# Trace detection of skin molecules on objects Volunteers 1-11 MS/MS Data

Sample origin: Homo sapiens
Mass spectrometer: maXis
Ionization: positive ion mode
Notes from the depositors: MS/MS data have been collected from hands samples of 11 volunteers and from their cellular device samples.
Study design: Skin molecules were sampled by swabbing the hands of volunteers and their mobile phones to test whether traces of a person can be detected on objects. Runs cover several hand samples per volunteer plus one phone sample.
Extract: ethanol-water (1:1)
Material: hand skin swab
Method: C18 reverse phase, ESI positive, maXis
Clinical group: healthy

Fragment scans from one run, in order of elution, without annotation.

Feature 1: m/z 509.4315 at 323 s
126.124 102
144.960 87
151.128 104
155.095 106
196.100 95
221.135 108
263.119 184
264.124 68
264.182 66
266.138 108
266.211 999
267.218 313
267.252 114
268.088 76
268.210 63
279.916 102
301.338 87
305.241 76
308.122 85
317.793 91
382.273 66
389.772 99
462.806 59
469.191 70
470.100 61
488.276 99
500.267 78
507.374 93

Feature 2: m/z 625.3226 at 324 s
135.054 245
211.092 251
272.841 280
310.914 182
311.114 286
311.156 384
319.195 384
341.937 210
350.895 259
359.924 245
378.905 314
379.928 391
381.243 230
384.185 238
415.242 245
418.861 293
428.831 272
437.211 314
438.194 217
454.233 286
458.231 251
506.976 203
529.142 307
532.804 265
546.912 245
603.061 238
623.207 251
625.314 999

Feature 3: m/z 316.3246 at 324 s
88.091 387
105.030 325
149.062 333
203.039 356
245.055 349
254.275 341
268.984 248
279.231 163
294.264 46
301.062 217
314.350 256
316.324 999

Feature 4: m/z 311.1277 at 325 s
142.938 331
144.931 96
151.008 125
179.103 139
182.169 93
223.153 150
268.261 91
275.284 88
309.131 173
309.240 130
311.128 999

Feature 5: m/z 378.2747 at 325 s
147.942 214
234.955 240
247.039 66
250.086 158
266.208 999
266.767 163
267.220 270
284.339 240
312.125 275
312.163 117
314.875 204
323.749 184
376.347 107

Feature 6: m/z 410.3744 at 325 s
128.103 217
135.144 208
136.921 203
165.161 172
177.165 226
201.927 185
203.175 199
214.082 194
221.111 208
238.213 212
241.231 181
249.216 199
303.316 190
311.152 176
316.019 262
333.345 194
338.353 217
339.350 411
348.326 357
351.201 181
367.356 235
367.378 217
368.373 176
376.320 294
376.370 176
378.340 212
393.362 208
410.378 999

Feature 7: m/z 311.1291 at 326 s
111.115 128
142.939 190
143.070 59
144.937 97
177.968 68
241.240 72
246.879 74
248.005 83
249.210 52
268.267 43
272.259 97
278.049 16
297.294 84
307.950 41
309.124 84
309.204 83
311.127 999

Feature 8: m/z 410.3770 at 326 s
93.082 725
97.099 602
111.111 643
156.135 725
180.818 643
196.177 534
201.927 917
212.195 547
238.216 534
240.222 520
285.054 588
293.268 616
306.044 616
307.148 602
321.224 643
323.123 616
327.132 534
328.086 534
333.345 698
346.127 657
348.330 602
350.344 999
351.182 629
358.322 575
359.339 547
375.255 657
376.321 876
408.308 780

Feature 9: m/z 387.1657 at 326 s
85.102 305
136.918 569
154.932 999
172.943 415
210.177 230
214.178 220
216.162 280
232.146 270
265.152 320
269.235 315
305.103 370
317.301 235
323.118 315
324.109 185
339.342 205
340.724 200
341.129 799
341.312 220
342.132 200
343.159 305
347.298 230
359.147 265
364.147 245
367.185 180
382.152 335
383.144 200
385.277 180
385.347 190

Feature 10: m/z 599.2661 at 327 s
142.932 194
213.094 140
225.116 152
240.783 159
260.878 140
266.199 136
310.921 159
311.129 979
311.201 163
312.146 120
313.130 136
316.868 128
320.679 152
329.096 144
329.141 190
345.170 152
352.865 190
356.258 183
391.855 128
397.236 120
411.283 225
437.192 163
468.768 233
530.135 194
556.784 202
596.392 155
597.304 171
599.267 999

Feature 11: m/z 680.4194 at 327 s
175.119 144
303.118 148
311.125 201
343.170 144
344.970 144
351.159 129
390.133 140
422.323 129
437.196 999
437.257 148
438.199 156
439.203 152
442.844 133
453.174 171
467.047 152
475.219 160
491.387 167
506.729 137
515.321 179
523.243 148
599.237 201
603.300 133
611.249 133
631.001 156
640.081 182
666.478 140
677.351 182
678.200 205

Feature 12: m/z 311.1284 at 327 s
142.939 105
157.136 35
160.951 94
178.986 37
179.929 42
183.115 40
196.858 21
200.241 23
203.768 45
252.824 28
265.136 32
284.930 38
289.152 42
291.307 23
292.221 39
293.214 35
293.685 16
295.138 28
304.929 46
305.732 15
306.191 48
307.047 36
308.055 20
309.137 99
311.126 999

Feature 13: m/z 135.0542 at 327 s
103.368 240
109.580 223
135.053 999

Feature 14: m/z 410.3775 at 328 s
109.104 159
123.114 214
127.989 226
128.104 190
160.923 151
161.054 147
179.988 159
196.169 202
222.207 178
226.221 178
231.217 155
272.142 147
301.013 194
302.091 230
331.304 155
333.312 309
341.143 166
344.107 170
344.133 170
348.324 155
349.344 198
350.339 159
366.196 159
376.323 380
377.321 163
390.259 206
393.359 190
410.374 999

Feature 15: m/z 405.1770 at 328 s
154.925 229
215.934 267
232.966 267
257.182 328
266.995 336
281.189 381
300.176 305
301.162 389
305.106 259
311.128 198
316.911 480
322.880 99
323.116 366
341.133 923
342.121 114
344.889 313
345.200 236
359.143 236
363.157 259
363.980 313
364.156 999
365.150 229
369.170 252
385.117 252
392.790 275

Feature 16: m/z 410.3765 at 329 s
120.964 173
129.058 146
147.051 154
175.117 161
178.157 192
179.146 169
190.166 173
198.219 242
210.094 188
226.222 219
282.080 161
292.258 181
325.154 177
325.294 154
333.309 161
335.317 146
338.344 177
345.141 173
350.341 411
359.151 169
366.186 165
367.364 173
368.365 188
373.436 154
376.324 507
393.354 250
408.233 215
410.377 999

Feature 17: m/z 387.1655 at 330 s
136.919 253
140.114 284
154.931 567
156.929 271
167.115 253
190.954 234
192.957 296
222.919 259
231.088 216
258.926 364
264.706 314
268.157 228
284.286 253
301.901 210
302.172 259
322.289 197
323.113 284
341.127 999
342.134 265
343.135 278
347.191 265
348.682 197
352.324 204
359.144 259
365.153 314
377.142 259
382.165 432
384.341 314

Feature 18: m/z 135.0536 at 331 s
123.546 269
127.068 269
129.155 218
135.053 999

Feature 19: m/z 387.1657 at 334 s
85.099 280
89.063 307
136.918 440
154.937 559
169.191 272
190.949 314
193.125 307
195.960 259
197.992 251
223.195 321
227.126 245
261.171 245
271.066 300
273.146 321
302.198 328
308.866 363
323.121 566
341.131 999
342.145 300
345.913 356
353.325 251
359.140 755
364.151 629
366.698 321
367.895 265
371.241 265
382.156 377
384.668 321

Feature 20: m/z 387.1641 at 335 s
136.921 421
172.944 421
201.142 307
202.161 359
222.910 359
227.194 368
265.217 289
270.873 289
296.006 272
300.282 473
302.177 298
323.116 298
324.114 368
325.114 289
341.131 999
343.118 386
351.305 272
359.139 639
360.164 377
367.121 307
367.334 298
367.891 447
377.151 473
378.151 307
382.201 622
385.254 307
385.293 280
385.324 368

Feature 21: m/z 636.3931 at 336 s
148.887 44
218.943 58
225.865 49
227.138 49
265.165 58
270.170 66
315.362 48
320.715 53
321.178 43
322.272 999
323.274 331
324.290 52
325.103 51
337.097 100
353.145 47
391.147 61
392.797 53
393.215 56
427.050 49
428.000 53
429.054 52
448.230 52
492.076 58
563.058 44
574.813 48
593.274 43
608.755 81
634.289 83

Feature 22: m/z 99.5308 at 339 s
88.021 683
90.876 245
97.032 999
97.119 456

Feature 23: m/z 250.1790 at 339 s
124.035 321
193.967 486
202.926 257
208.977 367
220.101 431
223.110 495
235.007 147
250.179 999

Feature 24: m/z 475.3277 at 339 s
107.968 137
111.044 163
117.091 195
133.095 137
135.001 122
157.910 117
160.109 102
193.123 151
205.108 102
221.269 70
237.183 52
244.293 114
250.166 90
300.197 58
313.181 108
335.146 151
338.259 82
350.918 87
351.854 221
355.126 102
371.245 102
391.876 64
455.265 93
469.114 58
470.476 61
472.303 96
473.306 47
475.328 999

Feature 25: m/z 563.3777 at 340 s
107.966 104
111.084 129
219.108 110
220.928 96
222.151 65
226.958 118
250.172 160
256.847 90
261.975 70
286.874 34
291.205 82
322.259 62
324.895 118
337.107 144
345.218 96
400.712 107
414.873 90
453.772 104
496.923 124
501.812 56
502.271 62
502.976 101
506.846 45
531.602 76
544.315 79
557.052 62
563.376 999

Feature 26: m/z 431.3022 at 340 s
185.107 180
195.123 167
277.092 67
289.852 150
294.940 130
305.210 138
313.212 46
321.156 167
335.207 130
348.853 109
365.134 184
365.169 50
367.788 180
375.263 130
403.157 117
404.276 92
414.869 184
426.996 88
428.098 209
429.177 109
429.239 167
431.298 999

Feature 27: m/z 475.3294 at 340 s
107.970 201
177.162 169
229.096 196
237.210 160
250.187 178
251.214 246
251.832 201
255.952 164
313.201 132
317.007 228
360.241 237
365.169 178
367.224 251
369.365 160
399.177 164
401.242 242
402.761 173
405.156 155
413.396 187
437.087 137
441.765 160
451.111 187
468.045 201
469.497 141
473.236 155
473.275 187
473.387 182
475.323 999

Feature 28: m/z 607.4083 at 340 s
95.083 157
135.059 145
157.086 148
220.925 135
255.898 122
280.282 135
287.153 138
308.171 166
312.125 110
322.269 122
336.921 119
349.161 126
382.841 122
401.836 101
421.221 135
424.268 122
464.858 116
494.758 119
507.737 276
531.419 141
535.314 107
562.058 94
593.676 110
602.748 154
605.296 116
605.355 101
605.413 107
607.402 999

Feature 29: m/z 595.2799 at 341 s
135.052 999
141.074 792
155.086 689
240.925 637
315.186 878
322.269 654
335.849 482
343.285 620
378.321 482
412.818 534
435.251 465
446.863 706
467.228 603
467.929 930
468.325 517
481.134 844
488.320 706
507.110 861
512.778 654
531.639 689
537.013 758
538.747 620
551.246 603
551.279 482
592.340 551
592.378 534
593.368 689
593.686 517

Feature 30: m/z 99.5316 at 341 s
77.655 999

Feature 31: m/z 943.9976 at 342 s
135.052 264
254.141 270
330.971 195
338.324 264
404.188 184
429.185 207
441.894 235
566.177 161
575.194 224
682.694 195
719.896 281
734.710 166
763.659 172
772.550 212
777.378 155
780.781 253
816.412 172
822.590 172
854.623 178
855.361 235
858.703 184
870.293 230
880.940 253
898.881 190
903.030 235
930.204 293
941.569 161
943.987 999

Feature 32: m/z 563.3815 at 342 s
107.964 116
117.095 182
158.966 163
194.976 151
203.130 190
209.112 116
220.928 279
234.943 163
245.142 182
287.197 159
296.887 279
300.841 163
315.203 232
324.258 116
342.905 120
375.822 135
376.903 54
378.696 62
380.006 108
389.136 147
451.140 128
504.279 174
516.432 128
521.293 166
542.266 62
561.332 232
561.393 112
563.373 999

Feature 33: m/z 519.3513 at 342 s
104.108 267
186.106 187
219.134 238
234.072 221
236.127 193
254.843 193
263.132 261
268.877 216
281.219 227
300.986 193
344.845 244
353.276 261
362.180 307
378.217 307
439.143 187
457.920 227
459.816 307
460.866 216
475.818 199
476.169 290
485.165 204
498.494 250
499.778 278
501.322 193
511.036 267
516.292 335
517.364 199
519.352 999

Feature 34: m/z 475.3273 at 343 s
199.145 100
215.175 228
230.067 150
245.158 216
248.934 300
250.184 67
276.113 266
278.873 155
322.273 139
335.222 300
348.965 150
351.343 172
381.236 272
381.267 205
385.047 122
385.860 161
410.813 100
416.163 178
417.662 294
426.931 150
428.194 144
442.836 194
445.292 216
452.083 222
473.254 105
473.327 333
475.324 999

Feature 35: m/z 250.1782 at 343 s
128.947 259
165.921 172
176.977 402
190.929 266
194.907 323
204.081 352
213.931 439
226.120 273
243.839 352
250.182 999

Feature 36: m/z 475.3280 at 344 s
130.097 95
134.999 160
199.133 118
250.175 151
273.173 151
295.870 105
296.915 147
300.017 131
301.210 151
311.816 108
314.996 147
316.689 59
328.923 85
329.136 102
338.113 174
387.158 92
397.162 82
405.167 151
410.156 98
431.158 49
453.217 105
472.307 62
472.337 118
475.324 999

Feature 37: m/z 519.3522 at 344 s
173.130 126
259.160 145
265.166 141
279.102 178
291.124 160
301.197 163
309.268 219
314.375 167
315.133 119
339.086 137
374.182 134
390.861 111
434.804 126
436.244 160
459.288 152
467.848 238
479.413 100
484.290 145
498.512 111
503.333 175
504.293 100
507.509 134
509.182 111
511.761 123
514.758 234
516.790 134
517.469 208
519.351 999

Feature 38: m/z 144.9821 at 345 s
84.961 178
102.968 202
103.104 165
103.955 210
104.008 165
104.956 128
121.966 999
122.023 210
123.960 157
131.961 330
133.977 239
142.980 186
144.983 483

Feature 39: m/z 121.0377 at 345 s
78.984 656
79.019 776
80.940 611
86.936 522
88.022 999
103.954 507
121.037 582

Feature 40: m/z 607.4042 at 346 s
174.205 51
216.130 261
259.160 159
267.142 206
323.285 210
328.163 197
328.202 197
337.235 129
363.211 129
379.158 201
395.277 146
429.174 133
438.099 167
438.315 107
450.123 154
451.115 150
477.282 103
495.320 39
509.290 206
514.298 51
521.122 111
558.716 141
563.384 137
579.783 60
596.243 249
601.744 39
605.310 116
607.401 999

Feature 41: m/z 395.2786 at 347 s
125.941 298
133.090 304
249.047 245
253.071 292
256.203 240
281.142 251
284.088 228
300.010 216
303.188 216
311.030 205
311.142 175
311.181 286
326.310 304
333.132 228
339.254 169
344.945 240
349.693 275
350.363 280
351.339 210
354.968 228
355.151 432
355.215 222
357.145 210
365.203 216
367.422 397
370.701 368
377.262 181
395.278 999

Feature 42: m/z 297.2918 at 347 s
91.891 473
104.073 386
125.098 631
174.854 403
228.119 324
236.904 368
239.243 447
248.937 359
250.937 430
257.255 333
258.248 315
264.085 386
272.949 587
294.954 298
297.289 999

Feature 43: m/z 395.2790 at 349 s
148.044 886
149.038 464
168.924 549
260.175 661
270.300 366
286.170 633
287.187 422
325.100 591
325.157 506
334.239 506
341.183 760
343.148 394
347.680 647
349.157 535
353.134 366
355.152 619
356.158 774
357.144 999
357.178 352
359.147 211
370.149 422
375.163 506
385.835 197
390.161 450
393.247 436

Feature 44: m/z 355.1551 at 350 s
102.032 54
109.101 51
135.119 36
142.938 75
149.094 44
166.090 45
167.112 46
264.088 44
268.202 37
283.086 35
288.924 36
289.923 51
295.258 38
302.848 60
304.824 33
310.297 32
313.178 35
317.188 49
321.317 34
331.192 67
332.116 48
333.313 40
338.342 97
339.346 37
339.939 39
345.958 40
353.164 36
355.153 999

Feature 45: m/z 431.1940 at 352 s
95.093 253
105.068 197
199.069 216
217.114 206
223.140 225
226.156 230
226.952 202
243.158 370
261.162 220
269.188 267
283.020 197
287.189 464
288.194 235
295.060 310
305.195 216
349.137 277
349.273 258
350.147 197
355.163 202
366.234 206
367.145 999
368.146 342
385.156 661
386.166 211
394.321 235
400.155 310
420.728 277
429.187 342

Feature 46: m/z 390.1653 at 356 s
90.974 259
123.009 335
155.009 307
176.961 328
202.963 259
220.976 314
223.131 328
225.146 272
241.152 328
247.029 245
261.174 280
270.176 314
279.284 230
282.073 238
289.047 328
289.223 328
305.207 238
309.198 230
349.158 356
350.359 230
362.865 293
367.146 999
368.090 217
369.166 328
385.143 342
388.207 419
388.242 307
388.270 405

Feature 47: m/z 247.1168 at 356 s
99.116 281
108.896 289
135.052 999
135.119 253
136.062 267
187.084 366
225.164 289
231.130 246

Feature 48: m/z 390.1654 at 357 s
82.026 221
85.100 244
109.099 331
149.021 226
176.953 232
225.152 250
227.120 290
241.147 296
243.159 424
245.157 285
261.171 232
269.154 203
270.098 209
279.185 238
287.224 285
305.203 290
326.162 279
349.054 215
349.124 383
349.187 325
367.144 999
367.184 261
368.151 389
369.136 238
371.034 256
385.170 453
387.306 197
388.219 209

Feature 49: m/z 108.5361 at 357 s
89.508 546
97.513 386
98.513 999

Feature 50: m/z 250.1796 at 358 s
161.089 999
232.074 764

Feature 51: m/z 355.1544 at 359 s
89.058 139
95.085 127
107.068 999
114.091 101
127.146 141
131.078 130
142.943 170
171.011 121
187.030 156
217.090 141
217.142 115
251.223 104
275.151 110
275.254 407
276.264 113
277.256 115
280.186 121
296.294 153
312.891 127
321.325 159
331.199 118
331.310 237
337.322 127
338.347 193
339.337 118
353.157 139
353.283 127
355.151 421
